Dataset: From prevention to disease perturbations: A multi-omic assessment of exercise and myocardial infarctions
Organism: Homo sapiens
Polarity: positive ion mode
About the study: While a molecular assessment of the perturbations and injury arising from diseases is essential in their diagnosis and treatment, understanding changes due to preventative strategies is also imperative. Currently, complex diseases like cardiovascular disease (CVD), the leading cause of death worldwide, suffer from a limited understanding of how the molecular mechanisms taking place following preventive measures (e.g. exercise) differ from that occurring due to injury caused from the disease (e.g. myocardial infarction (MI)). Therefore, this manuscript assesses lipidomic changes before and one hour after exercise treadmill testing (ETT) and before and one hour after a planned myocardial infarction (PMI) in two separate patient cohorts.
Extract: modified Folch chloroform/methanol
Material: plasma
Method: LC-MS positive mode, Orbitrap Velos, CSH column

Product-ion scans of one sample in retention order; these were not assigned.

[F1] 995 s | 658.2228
(163.0603 76)|(237.0792 1000)|(238.0798 311)|(239.0759 411)|(311.0977 51)|(313.0952 42)

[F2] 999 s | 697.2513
(309.3033 45)|(475.1394 43)|(514.6058 50)|(516.4992 117)|(534.9277 91)|(535.6273 39)|(570.5303 36)|(572.4458 134)|(609.0853 230)|(611.8488 34)|(636.4648 36)|(638.4087 1000)|(641.6632 31)|(667.2063 102)|(678.5223 59)|(679.5675 251)|(680.5496 102)|(688.0520 36)

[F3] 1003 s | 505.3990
(109.1347 74)|(281.1980 87)|(283.2274 93)|(385.0952 84)|(415.1837 68)|(417.0470 103)|(419.1340 79)|(420.0614 175)|(421.1240 127)|(433.3601 120)|(443.1646 69)|(445.2726 438)|(447.1108 280)|(460.3834 107)|(463.0400 92)|(474.6694 82)|(481.5139 72)|(487.2595 571)|(488.3704 324)|(489.1813 183)|(496.8881 1000)|(497.4891 361)

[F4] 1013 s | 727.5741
(184.0384 1000)|(668.5070 154)|(709.5966 146)

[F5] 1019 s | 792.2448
(184.0349 349)|(280.9956 115)|(282.9784 66)|(355.0685 104)|(356.0392 55)|(357.0511 88)|(371.1529 97)|(373.1599 85)|(429.0624 156)|(430.0691 104)|(431.0610 220)|(445.0579 81)|(447.1002 110)|(503.0913 227)|(504.1029 212)|(505.0403 542)|(521.2001 114)|(727.1584 73)|(741.0858 53)|(742.2523 174)|(743.1657 1000)|(757.1270 393)

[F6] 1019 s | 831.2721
(124.9994 34)|(146.9814 41)|(184.0733 1000)|(185.0767 49)|(250.2531 289)|(251.2567 47)|(506.4926 36)|(528.4753 168)|(647.4932 43)|(652.4673 181)|(711.5382 36)

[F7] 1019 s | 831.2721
(184.0291 257)|(250.2367 196)|(476.3862 37)|(488.4870 247)|(489.4937 76)|(490.5848 52)|(506.5193 214)|(507.5908 52)|(647.6024 47)|(668.5184 40)|(711.5141 1000)|(712.4539 48)|(770.6766 107)|(771.4823 419)|(772.4501 115)

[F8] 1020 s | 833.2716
(221.0229 38)|(309.2108 95)|(339.1469 44)|(357.1709 115)|(521.1896 46)|(523.5386 50)|(527.1689 68)|(547.2766 44)|(554.2778 94)|(607.2851 53)|(627.3625 64)|(653.5800 51)|(704.4413 72)|(711.4081 234)|(712.0198 84)|(712.6888 1000)|(713.7076 180)|(747.7774 123)|(751.4966 115)|(773.6002 135)|(774.4470 119)|(795.6370 111)

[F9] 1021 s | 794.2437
(184.0381 245)|(185.1041 65)|(282.9788 90)|(357.0538 71)|(373.0841 81)|(430.1641 55)|(431.0842 181)|(432.0634 104)|(433.1053 89)|(447.1871 127)|(449.1376 59)|(503.2017 70)|(504.1771 92)|(505.0726 297)|(506.0690 183)|(507.1341 323)|(521.1042 83)|(711.6097 75)|(735.5828 85)|(743.6019 77)|(745.0103 1000)|(759.1230 351)

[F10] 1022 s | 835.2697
(357.0425 282)|(450.0103 209)|(512.1912 214)|(582.2611 312)|(627.5576 265)|(628.5148 294)|(635.4306 352)|(643.5186 335)|(649.6227 279)|(653.3544 293)|(710.9296 277)|(711.5607 1000)|(713.7399 384)|(731.5656 303)|(749.8873 899)|(750.6266 376)|(771.1985 205)|(775.4897 652)|(776.6429 274)|(799.5300 324)|(816.9634 363)|(817.6100 689)

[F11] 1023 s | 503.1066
(147.0656 431)|(149.0448 658)|(167.0551 45)|(221.0842 234)|(239.0957 39)|(281.0510 1000)|(299.0616 443)|(326.9658 341)|(341.0175 204)|(344.9764 233)|(359.0287 83)|(415.0366 304)

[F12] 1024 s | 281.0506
(128.1167 35)|(149.1308 213)|(150.1544 109)|(151.0405 158)|(153.1178 74)|(164.2006 39)|(193.1355 82)|(205.1833 188)|(206.0439 736)|(207.0926 635)|(218.1210 36)|(235.1304 36)|(245.1747 476)|(246.2100 177)|(263.2311 1000)|(264.2265 329)|(265.2285 142)|(267.0237 181)

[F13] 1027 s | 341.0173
(285.2930 68)|(299.1866 43)|(305.1758 65)|(323.3092 101)|(324.9814 1000)|(326.0713 243)

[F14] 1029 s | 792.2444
(184.1308 44)|(281.1099 81)|(283.0068 41)|(355.0726 115)|(356.1064 55)|(357.0712 80)|(371.1508 91)|(373.1205 69)|(429.1102 149)|(430.0777 125)|(431.0678 199)|(445.1476 91)|(446.1121 43)|(447.0720 90)|(503.0707 208)|(504.0756 204)|(505.1804 494)|(520.1629 37)|(521.1607 63)|(726.9712 55)|(742.9916 1000)|(757.1371 326)

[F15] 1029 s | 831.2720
(146.9816 719)|(148.9854 47)|(161.8767 35)|(184.0733 938)|(185.0784 43)|(214.9958 36)|(321.9159 40)|(337.2794 39)|(338.2803 51)|(474.6573 36)|(504.8619 43)|(554.5950 35)|(624.4960 41)|(625.5105 155)|(635.1000 43)|(645.4814 58)|(646.4885 218)|(647.0271 36)|(647.4921 1000)|(648.4968 118)|(723.2545 35)|(771.4872 71)

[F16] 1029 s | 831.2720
(184.0301 40)|(646.5681 44)|(647.4949 176)|(648.6234 31)|(770.6871 210)|(771.5095 1000)|(772.5645 213)

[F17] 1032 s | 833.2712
(184.0124 1000)|(185.1005 76)|(354.9301 59)|(502.3977 52)|(526.4020 33)|(553.2491 30)|(597.4658 46)|(645.5159 42)|(647.8148 36)|(664.5321 31)|(692.9443 36)|(709.5529 54)|(747.7293 59)|(772.6776 87)|(773.5084 393)|(774.5585 155)|(775.5673 32)|(802.5233 73)|(803.4579 78)|(815.6886 37)

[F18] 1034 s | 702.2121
(184.0408 1000)|(185.1549 38)|(503.3588 73)|(563.1387 64)|(578.9610 75)|(595.0762 573)|(595.9553 32)|(643.3845 48)|(644.4295 38)|(651.0994 73)|(666.0831 39)|(667.1376 312)|(683.5143 79)|(684.5402 129)|(685.3885 126)

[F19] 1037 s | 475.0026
(83.1040 162)|(99.1207 298)|(113.0673 217)|(141.1879 366)|(149.1469 91)|(155.1363 321)|(169.1777 107)|(289.0657 626)|(303.2907 315)|(307.2438 289)|(317.1823 596)|(321.2043 207)|(335.3273 178)|(410.0420 61)|(415.2939 71)|(418.4250 125)|(419.4518 54)|(456.2710 57)|(457.4127 358)|(458.9958 1000)|(460.1331 105)|(465.9069 74)

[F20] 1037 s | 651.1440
(147.0656 390)|(149.0448 605)|(167.0553 48)|(207.0323 151)|(221.0843 1000)|(225.0429 195)|(239.0949 186)|(266.9990 117)|(281.0508 207)|(285.0096 144)|(299.0615 92)|(341.0176 368)|(355.0699 267)|(359.0286 169)|(400.9846 601)|(418.9940 109)|(475.0032 302)|(489.0567 35)

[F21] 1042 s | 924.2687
(146.9818 57)|(147.0656 71)|(149.0447 101)|(207.0328 60)|(221.0838 79)|(223.0636 99)|(225.0433 90)|(266.9990 259)|(281.0511 375)|(285.0094 274)|(299.0616 129)|(324.9854 31)|(341.0175 573)|(355.0699 1000)|(359.0286 239)|(371.1008 36)|(415.0355 44)|(429.0888 120)|(621.4849 120)|(745.4750 47)|(804.5452 35)

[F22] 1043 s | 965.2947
(503.5032 71)|(604.4899 68)|(640.2749 52)|(687.3524 69)|(778.6613 124)|(782.7460 162)|(804.7468 484)|(805.6456 315)|(806.7143 361)|(807.7261 106)|(812.4641 52)|(828.7100 69)|(829.6586 80)|(844.7956 64)|(864.6080 64)|(880.7139 1000)|(883.7552 59)|(886.1841 104)|(890.6434 102)|(905.5427 69)|(947.2419 50)|(948.7699 90)

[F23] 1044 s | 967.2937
(481.4713 54)|(520.9994 48)|(686.4728 32)|(745.6555 38)|(778.6682 329)|(779.6944 125)|(790.8634 47)|(804.6326 1000)|(805.6434 233)|(812.6577 64)|(828.6069 31)|(863.4058 65)|(865.5673 46)|(881.6032 227)|(882.6384 45)|(926.6254 39)

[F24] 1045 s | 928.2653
(125.0712 307)|(127.1161 282)|(129.8801 292)|(149.0451 457)|(221.8438 352)|(262.1504 391)|(283.0467 522)|(341.0223 385)|(342.0142 418)|(343.0159 704)|(355.0688 783)|(356.0698 689)|(357.0662 1000)|(397.7181 303)|(454.0449 304)|(466.3489 451)|(501.0614 330)|(583.5038 439)|(593.7240 332)|(684.1281 345)

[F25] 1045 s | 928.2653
(281.0388 36)|(341.0701 44)|(342.9718 60)|(355.0192 112)|(356.0454 113)|(357.0851 196)|(358.0260 72)|(359.0936 60)|(371.0944 74)|(372.1080 51)|(373.1124 76)|(374.1433 41)|(429.0901 135)|(430.0448 173)|(431.1093 303)|(432.0424 153)|(433.0880 111)|(446.0563 32)|(447.1024 102)|(505.1168 45)|(891.4330 76)|(893.0341 1000)

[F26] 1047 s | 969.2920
(449.0257 74)|(543.2320 66)|(558.9510 157)|(586.2139 66)|(599.2803 103)|(630.4432 73)|(728.4415 154)|(778.6660 213)|(785.6710 169)|(790.5556 111)|(804.5560 731)|(805.5850 563)|(806.5572 551)|(807.7154 81)|(821.5512 136)|(865.6144 226)|(883.4091 1000)|(884.4774 488)|(886.6854 62)|(896.4860 92)|(938.6871 146)|(951.3469 135)

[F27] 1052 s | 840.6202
(97.9818 52)|(104.1072 118)|(117.1173 53)|(146.9813 333)|(184.0733 1000)|(211.7922 55)|(227.1998 255)|(229.1220 51)|(229.1296 50)|(263.1604 53)|(275.9663 111)|(287.2780 64)|(443.2494 96)|(502.3282 978)|(503.3369 101)|(534.1664 68)|(591.1976 62)|(599.4981 90)|(621.4813 144)|(657.4948 215)

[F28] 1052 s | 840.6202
(184.1271 64)|(500.3357 48)|(502.3122 717)|(528.3273 55)|(556.2234 65)|(560.1569 80)|(584.3121 64)|(653.6430 56)|(655.5134 47)|(657.4832 427)|(729.4661 78)|(742.4249 62)|(758.4304 47)|(779.4025 73)|(780.5940 525)|(781.4879 1000)|(782.6190 386)|(804.6324 522)|(805.6697 404)|(806.5753 62)|(808.0919 45)|(822.7853 118)

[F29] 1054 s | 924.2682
(146.9818 626)|(147.0660 70)|(147.1837 48)|(163.9117 44)|(223.0633 99)|(225.0421 118)|(266.9985 234)|(281.0507 368)|(285.0088 288)|(299.0640 95)|(341.0170 481)|(355.0701 922)|(359.0297 183)|(429.0874 97)|(599.5043 255)|(621.4850 1000)|(622.4855 63)|(697.5126 45)|(731.2543 46)|(745.4800 524)|(753.2555 51)|(804.5518 307)

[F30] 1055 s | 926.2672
(266.9380 57)|(282.7720 68)|(340.9323 76)|(355.0782 301)|(356.1320 171)|(357.1000 187)|(371.0521 133)|(372.2475 76)|(373.0658 109)|(429.0583 434)|(430.0875 333)|(431.1151 424)|(445.1198 105)|(446.0940 100)|(447.1115 97)|(653.0739 90)|(804.7001 152)|(805.6634 426)|(806.5482 106)|(889.4351 65)|(890.5828 287)|(891.3027 1000)

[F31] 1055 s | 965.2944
(778.6538 273)|(779.6901 98)|(803.5854 112)|(804.6209 460)|(805.6387 261)|(806.7426 182)|(820.4965 134)|(828.7239 145)|(829.6696 172)|(844.6735 160)|(845.6294 131)|(849.8867 94)|(863.8193 92)|(879.7625 249)|(880.6004 1000)|(883.3622 113)|(904.6006 207)|(905.7592 161)|(906.5086 163)|(907.7847 95)|(947.0581 104)|(947.7412 195)

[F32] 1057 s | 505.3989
(143.1240 954)|(159.1623 734)|(216.8686 1000)|(218.8315 855)|(255.2183 804)|(348.0799 772)|(372.4118 860)|(388.6732 817)|(398.8306 718)|(411.6665 708)

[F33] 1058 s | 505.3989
(266.3344 76)|(281.1092 101)|(282.0800 42)|(283.0399 106)|(313.2698 41)|(349.1695 42)|(389.2662 59)|(399.3884 39)|(420.9782 45)|(445.3897 120)|(446.3793 82)|(447.2030 46)|(449.3923 46)|(459.4323 57)|(461.3156 43)|(469.2362 99)|(475.1805 103)|(477.6869 54)|(485.1602 45)|(487.1597 406)|(488.2445 147)|(497.0104 1000)

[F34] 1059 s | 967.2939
(725.7239 78)|(766.6645 70)|(778.5321 1000)|(779.5850 588)|(804.5078 830)|(805.5546 423)|(829.5972 79)|(831.3630 61)|(846.6961 159)|(851.6374 167)|(881.6817 344)|(882.6257 177)|(884.6310 79)|(885.5815 73)|(906.6714 145)|(907.5427 201)|(908.5602 103)|(909.5178 89)|(916.6678 62)|(931.6822 82)|(948.6678 95)|(949.7966 169)

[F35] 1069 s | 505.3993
(281.1142 77)|(311.3578 47)|(331.3307 42)|(347.1669 72)|(368.3167 46)|(393.1031 54)|(406.0838 76)|(417.2255 76)|(420.1150 97)|(421.0231 138)|(423.2337 97)|(433.4213 42)|(445.2646 107)|(446.2783 161)|(447.2697 125)|(460.9642 105)|(469.5044 89)|(486.9193 213)|(487.5409 319)|(488.3087 136)|(491.9284 37)|(497.0320 1000)

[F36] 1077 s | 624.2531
(223.0637 103)|(237.0793 1000)|(311.0981 118)

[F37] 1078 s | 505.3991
(91.9007 363)|(138.8668 441)|(145.9697 414)|(149.0440 1000)|(166.1652 365)|(215.9427 390)|(222.2245 392)|(283.0460 623)|(328.9608 513)|(371.7583 395)|(446.7251 388)|(499.3533 437)

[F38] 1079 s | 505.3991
(220.9905 109)|(266.2215 84)|(281.0708 556)|(282.1125 187)|(283.0603 594)|(342.7576 213)|(400.2847 120)|(415.1948 111)|(416.1630 140)|(417.0405 242)|(433.4894 105)|(446.2358 124)|(447.3511 183)|(451.3079 187)|(459.3622 121)|(462.1796 91)|(469.3369 123)|(486.4432 161)|(487.3503 562)|(488.3301 129)|(489.0505 106)|(496.9176 1000)

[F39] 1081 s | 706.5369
(184.1064 1000)|(185.0336 194)|(186.0156 95)|(687.5930 114)

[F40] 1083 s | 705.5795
(184.0960 1000)|(184.9743 194)|(186.0145 32)|(686.5468 124)|(687.5451 44)

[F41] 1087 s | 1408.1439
(686.6687 32)|(703.7162 874)|(704.5826 1000)|(705.5142 198)|(717.6755 32)|(718.6516 42)|(886.7734 532)|(887.6946 717)|(888.6199 176)

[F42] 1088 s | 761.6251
(184.0840 624)|(355.1817 110)|(356.1857 112)|(371.2093 114)|(431.1998 94)|(521.1094 125)|(522.3197 93)|(523.3652 625)|(577.8024 152)|(578.6418 338)|(593.5086 140)|(621.0109 97)|(621.7059 153)|(634.3254 233)|(685.7414 92)|(702.4785 225)|(703.5909 912)|(719.6121 183)|(725.6121 244)|(726.6176 251)|(743.6749 1000)|(744.4794 249)

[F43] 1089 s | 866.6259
(288.1952 36)|(347.1108 80)|(522.6523 46)|(550.3604 30)|(698.0709 35)|(726.6223 59)|(789.7062 47)|(795.3693 53)|(806.6346 52)|(807.5099 287)|(808.5890 1000)|(828.6299 109)|(829.8544 30)|(848.5729 240)|(849.6851 52)|(866.6340 308)

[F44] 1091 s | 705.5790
(184.0889 1000)|(185.0284 193)|(686.6138 135)|(687.6712 35)

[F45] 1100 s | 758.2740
(184.0432 332)|(281.0337 34)|(341.0380 35)|(355.0657 198)|(371.1121 103)|(429.0932 1000)|(445.1298 215)|(519.2014 31)|(651.0569 95)|(667.0645 670)|(698.5369 98)

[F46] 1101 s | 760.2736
(184.0306 1000)|(185.0006 205)|(281.1191 47)|(299.0463 33)|(355.0107 147)|(356.0381 64)|(357.0300 119)|(371.1192 68)|(372.0688 52)|(373.0652 61)|(429.0479 430)|(430.0597 384)|(431.0129 911)|(445.0801 117)|(446.0785 88)|(447.0851 171)|(521.1624 30)|(653.1181 147)|(667.1156 34)|(668.1989 211)|(669.1166 938)

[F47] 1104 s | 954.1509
(147.0657 323)|(149.0448 536)|(221.0843 242)|(225.0430 76)|(239.0951 53)|(281.0512 216)|(299.0618 96)|(326.9661 153)|(341.0175 145)|(344.9765 127)|(400.9846 349)|(418.9948 67)|(460.9515 399)|(534.9697 351)|(594.9364 508)|(608.9894 98)|(640.8514 94)|(654.9041 469)|(668.9556 218)|(712.8928 73)|(728.9227 1000)|(742.9740 255)

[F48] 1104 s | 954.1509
(683.0002 30)|(742.9746 31)|(816.9951 129)|(831.0240 153)|(846.9875 45)|(905.0410 1000)|(919.0663 194)|(920.9976 245)|(937.0247 62)

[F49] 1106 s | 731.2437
(184.0667 490)|(185.0366 82)|(237.0424 188)|(238.0651 49)|(680.5494 73)|(681.2090 784)|(682.1260 1000)|(712.6435 77)

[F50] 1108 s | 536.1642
(147.0659 204)|(149.0450 347)|(221.0847 130)|(223.0639 90)|(281.0514 1000)|(299.0621 433)|(326.9663 148)|(341.0182 170)|(344.9769 109)|(359.0290 72)|(415.0373 453)

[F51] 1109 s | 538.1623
(147.0656 330)|(149.0448 580)|(149.0623 92)|(150.0438 80)|(151.0415 150)|(221.0843 147)|(223.0657 118)|(281.0511 938)|(282.0515 471)|(283.0484 1000)|(299.0616 362)|(300.0620 189)|(301.0590 432)|(326.9648 83)|(328.9630 192)|(341.0180 92)|(343.0152 214)|(346.9739 141)|(361.0258 92)|(415.0365 122)|(416.0372 173)|(417.0350 736)

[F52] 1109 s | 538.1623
(281.0772 117)|(282.0706 86)|(283.0354 121)|(504.1828 146)|(505.0967 440)|(520.2976 518)|(521.1276 1000)

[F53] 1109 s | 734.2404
(184.0733 1000)|(185.0769 138)|(237.0793 194)|(238.0800 101)|(239.0760 141)|(240.0766 32)

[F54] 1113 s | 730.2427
(184.0943 129)|(237.1046 128)|(681.2055 1000)

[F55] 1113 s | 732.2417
(184.0732 1000)|(185.0769 37)|(237.0792 354)|(238.0800 176)|(239.0760 154)|(240.0769 35)

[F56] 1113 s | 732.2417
(184.0688 273)|(237.0679 74)|(238.0486 47)|(239.0482 36)|(682.6265 42)|(683.3468 297)|(684.1771 1000)

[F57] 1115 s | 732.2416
(163.0603 37)|(184.0733 1000)|(185.0767 61)|(237.0793 870)|(238.0799 277)|(239.0759 244)|(311.0981 40)

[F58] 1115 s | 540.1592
(147.0656 196)|(149.0448 408)|(149.0622 165)|(150.0440 107)|(151.0414 274)|(223.0781 84)|(281.0508 258)|(282.0512 304)|(283.0484 1000)|(284.0485 359)|(285.0455 385)|(299.0603 98)|(300.0618 118)|(301.0592 417)|(302.0591 143)|(303.0565 178)|(328.9643 106)|(343.0149 151)|(345.0123 105)|(417.0346 221)|(418.0350 174)|(419.0325 613)

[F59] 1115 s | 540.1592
(281.0310 31)|(283.0629 99)|(284.0099 36)|(285.0957 48)|(506.2022 47)|(507.1357 374)|(522.2401 105)|(523.1490 1000)

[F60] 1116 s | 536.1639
(147.0656 203)|(149.0448 323)|(221.0843 129)|(223.0636 81)|(281.0510 1000)|(299.0617 416)|(326.9659 139)|(341.0177 152)|(344.9765 100)|(359.0283 64)|(415.0367 411)
